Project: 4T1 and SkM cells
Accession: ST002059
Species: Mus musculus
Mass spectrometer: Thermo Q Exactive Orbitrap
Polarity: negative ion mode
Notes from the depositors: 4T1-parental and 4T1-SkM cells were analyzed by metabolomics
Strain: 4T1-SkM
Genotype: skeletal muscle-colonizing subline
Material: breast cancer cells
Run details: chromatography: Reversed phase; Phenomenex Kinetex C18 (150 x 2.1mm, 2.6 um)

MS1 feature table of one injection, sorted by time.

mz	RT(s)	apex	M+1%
942.851	43	3.6e4	-
685.865	43	3.5e4	-
646.918	43	3.5e4	-
498.886	43	3.3e4	-
566.874	43	3.3e4	-
812.820	43	3.2e4	-
396.935	43	3.2e4	-
634.863	43	3.1e4	-
685.895	43	3.0e4	-
903.840	43	3.0e4	-
702.849	43	2.8e4	-
610.857	43	2.7e4	-
790.841	43	2.7e4	-
542.869	43	2.6e4	-
666.863	43	2.6e4	-
643.874	43	2.0e4	-
822.850	44	8.5e4	-
690.881	44	8.3e4	-
739.865	44	8.2e4	-
705.873	44	7.8e4	-
671.879	44	6.8e4	-
773.860	44	6.5e4	-
637.887	44	6.4e4	-
622.893	44	6.3e4	-
841.847	44	6.2e4	-
608.859	44	5.9e4	-
758.868	44	5.8e4	-
518.895	44	5.5e4	-
890.837	44	5.4e4	-
848.855	44	4.7e4	-
807.851	44	4.5e4	-
173.103	44	4.4e4	-
734.851	44	4.3e4	-
654.868	44	4.2e4	-
928.835	44	4.2e4	-
747.853	44	4.2e4	-
850.817	44	4.0e4	-
800.845	44	4.0e4	-
617.877	44	3.9e4	-
464.923	44	3.9e4	-
700.859	44	3.9e4	-
773.383	44	3.8e4	-
862.841	44	3.7e4	-
719.857	44	3.7e4	-
802.840	44	3.6e4	-
836.865	44	3.6e4	-
826.852	44	3.4e4	-
698.389	44	3.3e4	-
787.844	44	3.2e4	-
532.910	44	3.0e4	-
753.850	44	3.0e4	-
720.864	44	2.8e4	-
65.013	44	2.4e4	-
632.872	44	2.3e4	-
355.959	44	2.2e4	-
808.833	44	8.5e4	-
664.873	44	5.6e4	-
698.868	44	5.3e4	-
207.105	44	4.9e4	-
732.858	44	4.0e4	-
651.871	44	3.2e4	-
768.845	44	2.8e4	-
69.008	44	8.6e4	-
196.946	44	8.6e4	-
450.907	44	7.5e4	-
302.534	44	7.5e4	-
484.871	44	7.2e4	-
224.963	44	7.1e4	-
620.846	44	6.9e4	-
662.829	44	6.7e4	-
552.858	44	6.6e4	-
730.816	44	6.2e4	-
460.865	44	5.5e4	-
528.852	44	5.3e4	-
338.888	44	5.1e4	-
470.895	44	4.9e4	-
594.864	44	4.4e4	-
148.051	44	3.8e4	-
676.845	44	3.8e4	-
223.978	44	3.1e4	-
359.954	44	2.9e4	-
358.922	44	2.7e4	-
287.971	44	2.5e4	-
262.919	45	6.8e4	-
236.916	45	6.3e4	-
99.924	45	6.2e4	-
151.995	45	6.2e4	-
416.883	45	5.7e4	-
142.995	45	5.3e4	-
392.878	45	5.1e4	-
380.872	45	5.1e4	-
290.935	45	4.6e4	-
270.900	45	4.5e4	-
348.896	45	4.0e4	-
100.984	45	3.9e4	-
230.900	45	3.8e4	-
291.966	45	3.4e4	-
148.938	45	8.5e4	-
275.930	45	8.0e4	-
218.945	45	8.0e4	-
391.872	45	7.9e4	-
343.917	45	6.6e4	-
412.865	45	6.6e4	-
344.878	45	6.6e4	-
104.928	45	5.3e4	-
216.937	45	4.8e4	-
302.899	45	4.6e4	-
532.866	45	4.6e4	-
276.927	45	4.4e4	-
312.866	45	4.0e4	-
150.933	45	3.6e4	-
340.920	45	3.5e4	-
533.864	45	2.8e4	-
143.045	45	2.4e4	-
376.833	45	2.4e4	-
401.876	45	2.3e4	-
534.865	45	2.0e4	-
91.930	46	8.7e4	-
148.949	46	7.6e4	-
134.046	46	7.5e4	-
465.876	46	6.9e4	-
204.944	46	6.3e4	-
388.859	46	6.2e4	-
196.921	46	6.0e4	-
320.871	46	5.9e4	-
249.942	46	5.7e4	-
139.907	46	5.6e4	-
389.857	46	5.5e4	-
248.909	46	5.4e4	-
170.870	46	5.4e4	-
250.888	46	5.3e4	-
314.861	46	5.3e4	-
185.894	46	5.0e4	-
138.889	46	4.9e4	-
145.930	46	4.9e4	-
313.863	46	4.8e4	-
321.870	46	4.6e4	-
173.868	46	4.4e4	-
184.895	46	4.3e4	-
316.897	46	4.3e4	-
345.875	46	4.1e4	-
259.899	46	3.6e4	-
454.850	46	3.5e4	-
154.898	46	3.5e4	-
150.915	46	3.4e4	-
137.891	46	3.4e4	-
100.039	46	3.0e4	-
377.832	46	2.8e4	-
140.886	46	2.8e4	-
119.024	46	2.5e4	-
214.910	46	2.5e4	-
82.040	46	2.4e4	-
199.981	46	2.3e4	-
118.929	46	2.3e4	-
126.018	46	1.5e4	-
110.969	46	9.1e4	-
191.910	46	9.0e4	-
318.875	46	9.0e4	-
103.039	46	7.6e4	-
141.029	46	7.4e4	-
160.841	46	6.9e4	-
203.103	46	6.9e4	-
114.018	46	6.8e4	-
162.838	46	6.7e4	-
131.070	46	5.9e4	-
102.018	46	5.7e4	-
129.878	46	5.0e4	-
96.008	46	5.0e4	-
127.050	46	4.9e4	-
628.056	46	4.7e4	-
312.943	46	4.5e4	-
266.882	46	4.2e4	-
103.002	46	4.1e4	-
334.870	46	3.5e4	-
231.931	46	3.5e4	-
253.882	46	3.5e4	-
335.868	46	3.1e4	-
138.891	46	3.1e4	-
131.875	46	3.0e4	-
252.883	46	3.0e4	-
455.848	46	3.0e4	-
120.055	46	2.9e4	-
130.013	46	2.8e4	-
164.046	46	2.7e4	-
146.045	46	2.5e4	-
138.030	46	2.5e4	-
110.024	46	2.4e4	-
145.086	46	2.4e4	-
98.035	46	2.2e4	-
139.050	46	2.2e4	-
118.013	46	2.1e4	-
112.003	46	2.0e4	-
379.828	46	1.8e4	-
402.857	46	1.7e4	-
148.979	47	8.9e4	-
396.046	47	8.4e4	-
208.983	47	8.0e4	-
305.069	47	7.4e4	-
185.993	47	7.1e4	-
360.974	47	6.6e4	-
611.145	47	6.2e4	-
215.009	47	4.5e4	-
208.946	47	4.3e4	-
587.030	47	3.8e4	-
130.050	47	3.8e4	-
123.019	47	3.5e4	-
155.045	47	2.9e4	-
127.014	47	2.4e4	-
181.881	47	2.2e4	-
132.029	47	2.1e4	-
171.019	47	1.9e4	-
216.919	47	9.0e4	-
115.002	47	8.3e4	-
118.941	47	6.5e4	-
244.888	47	6.1e4	-
322.904	47	4.9e4	-
199.883	47	3.9e4	-
176.900	47	3.8e4	-
289.010	47	3.1e4	-
267.871	47	2.6e4	-
266.873	47	2.4e4	-
155.892	47	2.3e4	-
312.876	47	2.3e4	-
238.901	47	2.0e4	-
99.924	47	6.8e4	-
273.002	47	1.4e4	-
274.878	47	1.4e4	-
136.893	48	9.2e4	-
163.839	48	3.9e4	-
267.880	48	3.4e4	-
402.995	48	1.9e4	-
172.870	48	1.8e4	-
166.974	48	1.7e4	-
388.922	48	1.2e4	-
131.001	48	9.7e3	-
304.853	48	8.7e3	-
352.903	48	7.3e3	-
71.012	48	8.0e4	-
82.953	48	6.8e4	-
222.915	48	5.4e4	-
212.886	48	2.4e4	-
246.895	48	2.4e4	-
128.880	48	2.3e4	-
84.950	48	2.3e4	-
284.916	48	2.2e4	-
214.883	48	1.7e4	-
236.866	48	1.7e4	-
256.853	48	1.6e4	-
132.922	48	1.6e4	-
252.947	48	1.5e4	-
104.974	48	1.4e4	-
167.833	48	1.4e4	-
265.901	48	1.4e4	-
160.914	48	1.3e4	-
229.019	48	1.2e4	-
302.856	48	1.2e4	-
286.861	48	1.2e4	-
174.867	48	1.1e4	-
314.882	48	1.0e4	-
400.878	48	1.0e4	-
152.883	48	9.9e3	-
150.886	48	9.5e3	-
129.870	49	2.2e4	-
162.841	49	2.0e4	-
332.890	49	9.4e3	-
310.843	49	8.1e3	-
218.873	49	6.9e3	-
205.839	49	6.4e3	-
132.945	49	4.9e4	-
127.872	49	4.3e4	-
165.836	49	4.2e4	-
128.003	49	1.9e4	-
134.942	49	1.9e4	-
164.839	49	1.8e4	-
136.916	49	1.8e4	-
333.888	49	1.3e4	-
131.865	49	1.2e4	-
324.841	49	1.2e4	-
258.849	49	9.1e3	-
135.894	49	6.9e3	-
247.822	49	6.9e3	-
186.886	49	5.3e3	-
116.971	50	2.4e4	-
234.868	50	2.2e4	-
259.130	50	2.2e4	-
197.913	50	2.0e4	-
325.839	50	1.3e4	-
191.860	50	1.1e4	-
119.946	50	5.3e3	-
188.865	50	3.2e4	-
189.863	50	2.9e4	-
257.851	50	1.8e4	-
150.909	50	1.8e4	-
276.884	50	8.4e3	-
207.836	50	7.7e3	-
216.928	51	7.7e4	-
184.985	51	4.3e4	-
309.109	51	3.8e4	-
274.887	51	2.0e4	-
246.960	51	1.4e4	-
190.861	51	1.2e4	-
174.886	51	1.1e4	-
357.933	51	9.3e3	-
209.004	51	8.4e3	-
155.920	51	7.4e3	-
199.910	51	7.1e3	-
229.012	51	5.5e3	-
266.899	51	5.3e3	-
178.972	51	2.3e4	-
206.967	51	1.1e4	-
264.903	51	8.1e3	-
158.006	51	7.0e3	-
303.902	51	6.3e3	-
194.946	52	4.0e4	-
426.022	52	3.3e4	-
198.917	52	1.3e4	-
236.887	52	4.6e3	-
194.967	53	6.8e3	-
267.099	53	8.5e4	-
118.925	54	1.1e4	-
166.011	54	8.5e3	-
202.987	54	6.9e4	-
162.933	54	6.2e4	-
176.949	54	4.9e4	-
217.002	54	3.2e4	-
289.945	54	2.9e4	-
327.878	54	1.5e4	-
218.959	54	1.4e4	-
290.943	54	1.3e4	-
238.969	54	1.1e4	-
91.920	54	1.0e4	-
224.953	54	9.7e3	-
178.947	54	7.1e3	-
211.929	54	7.1e3	-
198.911	54	7.0e3	-
152.905	54	6.5e3	-
133.941	54	6.5e3	-
103.930	54	5.5e3	-
279.016	55	8.8e4	-
222.955	55	6.9e4	-
188.045	55	6.4e4	-
278.018	55	5.9e4	-
266.062	55	4.5e4	-
176.969	55	3.9e4	-
288.948	55	3.1e4	-
212.090	55	3.1e4	-
250.046	55	3.1e4	-
151.951	55	2.8e4	-
106.927	55	2.4e4	-
132.945	55	2.4e4	-
292.034	55	2.4e4	-
268.987	55	2.4e4	-
293.031	55	2.1e4	-
190.042	55	1.9e4	-
119.961	55	1.8e4	-
178.965	55	1.4e4	-
334.050	55	1.3e4	-
302.963	55	1.2e4	-
303.961	55	1.2e4	-
328.876	55	1.2e4	-
187.009	55	1.2e4	-
90.922	55	1.1e4	-
210.937	55	1.1e4	-
108.923	55	9.8e3	-
116.948	55	7.8e3	-
164.931	55	7.3e3	-
150.933	55	6.1e3	-
211.108	55	5.6e3	-
237.088	55	8.6e4	-
153.923	55	2.7e4	-
162.954	55	2.1e4	-
212.910	55	2.1e4	-
161.936	55	1.3e4	-
246.017	55	1.2e4	-
130.964	55	9.8e3	-
214.905	55	8.4e3	-
144.065	55	7.7e3	-
280.898	55	7.2e3	-
117.946	55	6.9e3	-
172.027	55	6.9e3	-
341.894	55	6.7e3	-
131.034	56	2.5e4	-
89.924	56	2.0e4	-
315.858	56	7.3e3	-
160.953	56	6.6e3	-
93.946	56	6.5e3	-
232.975	56	6.5e3	-
150.915	56	5.7e3	-
161.941	56	4.4e3	-
245.898	56	9.4e3	-
156.990	56	8.0e3	-
194.929	56	7.3e3	-
191.947	56	5.7e3	-
325.839	56	4.8e3	-
198.894	57	3.9e4	-
155.902	57	3.6e4	-
138.979	57	5.5e3	-
98.954	57	5.2e3	-
144.954	57	5.2e3	-
132.966	57	4.5e3	-
